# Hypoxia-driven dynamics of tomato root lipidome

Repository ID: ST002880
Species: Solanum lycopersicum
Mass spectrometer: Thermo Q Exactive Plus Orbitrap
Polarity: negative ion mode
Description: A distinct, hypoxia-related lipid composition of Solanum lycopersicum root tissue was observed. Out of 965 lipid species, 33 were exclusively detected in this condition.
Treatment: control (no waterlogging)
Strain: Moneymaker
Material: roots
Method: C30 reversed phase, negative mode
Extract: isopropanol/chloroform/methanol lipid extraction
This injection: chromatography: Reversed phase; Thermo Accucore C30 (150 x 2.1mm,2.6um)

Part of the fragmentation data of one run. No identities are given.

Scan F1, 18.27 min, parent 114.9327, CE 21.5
strong (>30%): 99.9243 114.9327
medium (5-30%): 68.9942 97.9299
weak (<5%): 77.0247

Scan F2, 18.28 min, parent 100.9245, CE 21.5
strong (>30%): 99.9243 100.9246 100.9321
weak (<5%): 100.8985 100.9626

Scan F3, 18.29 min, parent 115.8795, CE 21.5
strong (>30%): 99.9243
weak (<5%): 115.8761

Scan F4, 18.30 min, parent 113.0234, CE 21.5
strong (>30%): 68.9942

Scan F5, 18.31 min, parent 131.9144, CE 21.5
strong (>30%): 115.9193
medium (5-30%): 99.9243 100.9321

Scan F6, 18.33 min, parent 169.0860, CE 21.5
strong (>30%): 125.0959 169.0858
medium (5-30%): 51.0205 71.0486
weak (<5%): 50.9402

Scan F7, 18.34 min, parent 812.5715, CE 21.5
strong (>30%): 115.9193 158.9744
medium (5-30%): 100.9321

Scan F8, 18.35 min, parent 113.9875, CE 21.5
strong (>30%): 68.9942 69.9976
medium (5-30%): 97.9299 113.9877
weak (<5%): 57.9187 59.0485 100.9739

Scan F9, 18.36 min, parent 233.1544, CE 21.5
strong (>30%): 233.1543
medium (5-30%): 70.7023
weak (<5%): 69.3507 82.1556 128.6743 188.9427

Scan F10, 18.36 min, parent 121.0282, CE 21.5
strong (>30%): 121.0281
medium (5-30%): 70.4579
weak (<5%): 53.6281 60.2731 85.8257 91.6995 105.7915

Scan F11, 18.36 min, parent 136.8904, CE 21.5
strong (>30%): 136.8905
medium (5-30%): 93.0330 93.0443
weak (<5%): 111.0057

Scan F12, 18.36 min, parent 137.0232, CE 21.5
strong (>30%): 93.0330 93.0444 137.0235
medium (5-30%): 52.9955

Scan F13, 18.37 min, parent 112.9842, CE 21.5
strong (>30%): 68.9942
medium (5-30%): 112.9842

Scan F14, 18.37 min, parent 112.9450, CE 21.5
strong (>30%): 68.9942

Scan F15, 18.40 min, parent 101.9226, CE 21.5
strong (>30%): 99.9243 101.9226

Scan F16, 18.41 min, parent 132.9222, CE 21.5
strong (>30%): 115.9193
medium (5-30%): 100.9321 132.9221
weak (<5%): 71.1045 116.9196

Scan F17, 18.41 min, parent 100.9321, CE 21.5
strong (>30%): 99.9243 100.9246 100.9321
weak (<5%): 100.8970

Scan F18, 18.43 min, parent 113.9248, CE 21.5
strong (>30%): 68.9942 69.9976 113.9248
medium (5-30%): 97.9299
weak (<5%): 59.0486

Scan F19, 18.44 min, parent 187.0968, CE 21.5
strong (>30%): 125.0958 187.0967
medium (5-30%): 99.9240 113.9251 142.8969 143.8978 158.8921 159.8931
weak (<5%): 57.0073 98.1223

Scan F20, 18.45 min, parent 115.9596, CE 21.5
strong (>30%): 99.9243
weak (<5%): 115.9573

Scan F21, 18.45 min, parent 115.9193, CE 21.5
strong (>30%): 115.9193
medium (5-30%): 99.9243

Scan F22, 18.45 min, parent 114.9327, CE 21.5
strong (>30%): 99.9243 114.9327
medium (5-30%): 68.9942 97.9299
weak (<5%): 71.1047

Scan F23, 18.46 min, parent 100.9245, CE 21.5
strong (>30%): 99.9243 100.9245 100.9321
weak (<5%): 100.8980 100.9628

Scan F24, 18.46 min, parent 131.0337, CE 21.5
strong (>30%): 99.9241 113.9248
medium (5-30%): 52.0795 54.9427 85.0646 85.9955 87.0437 107.9646 131.0336

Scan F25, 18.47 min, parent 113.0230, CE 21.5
strong (>30%): 68.9942

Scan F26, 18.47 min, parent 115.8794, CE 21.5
strong (>30%): 99.9243
medium (5-30%): 69.8289

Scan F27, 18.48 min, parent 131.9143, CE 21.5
strong (>30%): 115.9193
medium (5-30%): 99.9242 100.9321

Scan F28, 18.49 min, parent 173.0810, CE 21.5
strong (>30%): 111.0800 173.0808
medium (5-30%): 74.8912 79.9590 99.9241 115.9194 116.9273 129.8772 154.8107

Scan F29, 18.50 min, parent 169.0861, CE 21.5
strong (>30%): 125.0958 169.0862
medium (5-30%): 57.0743 71.0487 125.0602

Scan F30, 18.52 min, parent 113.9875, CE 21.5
strong (>30%): 68.9942 69.9975
medium (5-30%): 97.9297 113.9876
weak (<5%): 50.9598 72.0775

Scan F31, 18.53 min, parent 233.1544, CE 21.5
strong (>30%): 233.1543
medium (5-30%): 188.9423
weak (<5%): 60.0062 144.0278 164.8267 169.9375

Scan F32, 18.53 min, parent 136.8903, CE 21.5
strong (>30%): 136.8905
medium (5-30%): 93.0330 93.0442
weak (<5%): 52.9991

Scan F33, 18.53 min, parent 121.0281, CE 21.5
strong (>30%): 121.0281
medium (5-30%): 94.0284
weak (<5%): 50.0533

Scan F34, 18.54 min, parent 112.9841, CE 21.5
strong (>30%): 68.9942
medium (5-30%): 112.9842

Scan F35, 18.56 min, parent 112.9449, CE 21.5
strong (>30%): 68.9942

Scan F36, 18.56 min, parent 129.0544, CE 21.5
strong (>30%): 85.0280 99.9242 116.0153

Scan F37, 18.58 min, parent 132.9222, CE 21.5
strong (>30%): 115.9193
medium (5-30%): 100.9321 132.9221
weak (<5%): 116.9195

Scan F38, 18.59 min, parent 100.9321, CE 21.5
strong (>30%): 100.9321
weak (<5%): 71.1039

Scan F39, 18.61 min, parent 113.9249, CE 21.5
strong (>30%): 68.9942 69.9976 113.9248
medium (5-30%): 97.9298
weak (<5%): 59.0488 94.9675 107.8756

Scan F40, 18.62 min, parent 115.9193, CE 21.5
strong (>30%): 115.9193
medium (5-30%): 99.9243
weak (<5%): 70.3776

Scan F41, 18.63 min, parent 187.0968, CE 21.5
strong (>30%): 125.0959 187.0967
medium (5-30%): 113.9252 114.8690 115.9192 142.8970 143.8980 158.8920 159.8928 175.9396

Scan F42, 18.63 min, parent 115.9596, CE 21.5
strong (>30%): 99.9243
medium (5-30%): 115.9596

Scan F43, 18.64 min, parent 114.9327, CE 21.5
strong (>30%): 99.9243 114.9327
medium (5-30%): 68.9942 71.1050 97.9296

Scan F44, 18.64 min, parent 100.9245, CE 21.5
strong (>30%): 100.9246
medium (5-30%): 69.9412

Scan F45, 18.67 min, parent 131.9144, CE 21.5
strong (>30%): 115.9193
medium (5-30%): 99.9243 100.9320

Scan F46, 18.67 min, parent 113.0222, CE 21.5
strong (>30%): 68.9942

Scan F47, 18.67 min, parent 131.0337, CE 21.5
strong (>30%): 99.9242 113.9249
medium (5-30%): 85.0640 87.0436 98.9380 131.0341
weak (<5%): 80.0533

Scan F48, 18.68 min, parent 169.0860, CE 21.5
strong (>30%): 125.0958 169.0863
medium (5-30%): 71.0485 77.9353 104.8607

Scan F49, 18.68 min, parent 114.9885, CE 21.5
strong (>30%): 99.9243
medium (5-30%): 68.9942 97.9299
weak (<5%): 114.9881

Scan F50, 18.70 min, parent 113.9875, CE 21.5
strong (>30%): 68.9942 69.9976
medium (5-30%): 97.9298 113.9876
weak (<5%): 57.0330

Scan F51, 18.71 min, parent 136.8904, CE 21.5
strong (>30%): 136.8905
medium (5-30%): 93.0330 93.0442

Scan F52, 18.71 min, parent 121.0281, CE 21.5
strong (>30%): 121.0281
weak (<5%): 50.9847 73.1037 94.0285

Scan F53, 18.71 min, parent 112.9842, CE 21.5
strong (>30%): 68.9942
medium (5-30%): 112.9842
weak (<5%): 69.5241

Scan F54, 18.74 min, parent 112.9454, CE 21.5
strong (>30%): 68.9942

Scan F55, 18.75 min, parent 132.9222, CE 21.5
strong (>30%): 115.9193
medium (5-30%): 100.9322 132.9221
weak (<5%): 116.9194

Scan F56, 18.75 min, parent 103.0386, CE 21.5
strong (>30%): 57.0330 59.0486 100.9244 103.0384

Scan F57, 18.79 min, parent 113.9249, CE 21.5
strong (>30%): 68.9942 69.9976 113.9248
medium (5-30%): 97.9299
weak (<5%): 92.1007

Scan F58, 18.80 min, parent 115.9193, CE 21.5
strong (>30%): 115.9193
medium (5-30%): 99.9243

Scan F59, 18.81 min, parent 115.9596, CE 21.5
strong (>30%): 99.9243
medium (5-30%): 69.5327 115.9605

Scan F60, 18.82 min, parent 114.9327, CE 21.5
strong (>30%): 99.9243 114.9327
medium (5-30%): 68.9943 97.9299
weak (<5%): 75.9913 112.1377

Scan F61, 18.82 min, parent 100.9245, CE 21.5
strong (>30%): 100.9245
medium (5-30%): 69.9427
weak (<5%): 69.9385 83.9293

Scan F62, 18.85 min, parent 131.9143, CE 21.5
strong (>30%): 115.9193
medium (5-30%): 99.9242 100.9321

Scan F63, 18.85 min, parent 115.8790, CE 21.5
strong (>30%): 99.9242
medium (5-30%): 70.8453 115.8792

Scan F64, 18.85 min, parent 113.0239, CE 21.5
strong (>30%): 68.9942

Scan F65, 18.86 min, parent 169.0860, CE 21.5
strong (>30%): 125.0958 169.0860
medium (5-30%): 71.0486 105.8484 131.0810

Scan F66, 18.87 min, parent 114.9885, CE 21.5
strong (>30%): 99.9243
medium (5-30%): 68.9942 97.9298

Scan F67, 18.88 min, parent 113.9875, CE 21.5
strong (>30%): 68.9942 69.9975
medium (5-30%): 97.9300 113.9874
weak (<5%): 57.0330 59.0485

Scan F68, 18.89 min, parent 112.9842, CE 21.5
strong (>30%): 68.9942
medium (5-30%): 112.9842

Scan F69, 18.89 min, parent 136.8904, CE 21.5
strong (>30%): 136.8904
medium (5-30%): 93.0332 93.0443
weak (<5%): 109.0982 126.1225

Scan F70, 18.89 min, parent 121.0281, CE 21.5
strong (>30%): 121.0281
weak (<5%): 64.8835

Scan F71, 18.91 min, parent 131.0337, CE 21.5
strong (>30%): 99.9244 113.9249
medium (5-30%): 87.0436 98.9377 113.0237 119.0556 131.0335

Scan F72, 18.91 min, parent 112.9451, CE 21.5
strong (>30%): 68.9942

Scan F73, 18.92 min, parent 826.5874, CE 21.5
strong (>30%): 115.9192 158.9745
medium (5-30%): 100.9321
weak (<5%): 77.9674 507.2691

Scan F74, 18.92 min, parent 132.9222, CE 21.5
strong (>30%): 115.9193
medium (5-30%): 100.9322 132.9221
weak (<5%): 116.9196

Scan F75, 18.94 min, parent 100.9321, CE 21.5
strong (>30%): 100.9321
weak (<5%): 71.0557

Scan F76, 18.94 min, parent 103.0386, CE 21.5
strong (>30%): 57.0331 100.9245
medium (5-30%): 59.0487 99.9243 103.0385

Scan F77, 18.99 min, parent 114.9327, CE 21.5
strong (>30%): 99.9243 114.9327
medium (5-30%): 68.9942 97.9299

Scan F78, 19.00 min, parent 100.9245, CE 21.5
strong (>30%): 100.9246
medium (5-30%): 69.9423
weak (<5%): 69.9382

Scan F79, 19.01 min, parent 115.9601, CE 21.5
strong (>30%): 99.9243
medium (5-30%): 115.9621

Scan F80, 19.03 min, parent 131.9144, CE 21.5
strong (>30%): 115.9193
medium (5-30%): 99.9242
weak (<5%): 100.9321

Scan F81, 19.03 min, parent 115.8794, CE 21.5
strong (>30%): 99.9243
medium (5-30%): 70.8419

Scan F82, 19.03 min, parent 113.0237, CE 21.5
strong (>30%): 68.9942

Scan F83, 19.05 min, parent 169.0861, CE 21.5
strong (>30%): 125.0957 169.0866
medium (5-30%): 71.0488 104.8566

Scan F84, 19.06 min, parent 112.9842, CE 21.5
strong (>30%): 68.9942
medium (5-30%): 112.9842

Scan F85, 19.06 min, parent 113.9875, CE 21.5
strong (>30%): 68.9942 69.9976
medium (5-30%): 97.9298 113.9874
weak (<5%): 57.0330

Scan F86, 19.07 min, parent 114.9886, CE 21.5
strong (>30%): 99.9243
medium (5-30%): 68.9943 97.9298

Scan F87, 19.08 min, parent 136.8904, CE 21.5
strong (>30%): 136.8905
medium (5-30%): 93.0333 93.0443
weak (<5%): 83.0867 86.0171

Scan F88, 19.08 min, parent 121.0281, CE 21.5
strong (>30%): 121.0281
weak (<5%): 71.0081 71.1037

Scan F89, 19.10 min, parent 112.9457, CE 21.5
strong (>30%): 68.9942

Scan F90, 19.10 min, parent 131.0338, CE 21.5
strong (>30%): 99.9241 113.9249
medium (5-30%): 85.0642 87.0436 125.0378

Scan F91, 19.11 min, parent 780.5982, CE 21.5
strong (>30%): 112.9842
medium (5-30%): 68.9941

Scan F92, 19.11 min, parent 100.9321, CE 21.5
strong (>30%): 100.9321
weak (<5%): 69.9256 69.9299

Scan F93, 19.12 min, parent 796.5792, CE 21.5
strong (>30%): 115.9194 158.9745
medium (5-30%): 71.0585 100.9322 277.2176 339.3267 796.5861

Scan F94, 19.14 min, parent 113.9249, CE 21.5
strong (>30%): 68.9942 69.9976 113.9249
medium (5-30%): 97.9298
weak (<5%): 59.0488

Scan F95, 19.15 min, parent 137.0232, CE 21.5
strong (>30%): 93.0332 93.0444 137.0231
medium (5-30%): 135.0437

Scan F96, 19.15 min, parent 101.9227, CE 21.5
strong (>30%): 99.9243 101.9227

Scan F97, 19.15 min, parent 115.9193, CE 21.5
strong (>30%): 115.9193
medium (5-30%): 99.9243
weak (<5%): 70.3779

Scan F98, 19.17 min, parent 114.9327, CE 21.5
strong (>30%): 99.9243 114.9327
medium (5-30%): 68.9942 97.9300

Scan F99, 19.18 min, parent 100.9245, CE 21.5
strong (>30%): 100.9246
medium (5-30%): 69.9386 69.9429

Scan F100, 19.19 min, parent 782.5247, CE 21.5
strong (>30%): 115.9193 144.9223
medium (5-30%): 68.9941 100.9321 112.9844 219.1632 764.3331
weak (<5%): 254.0791 305.9643 558.2897
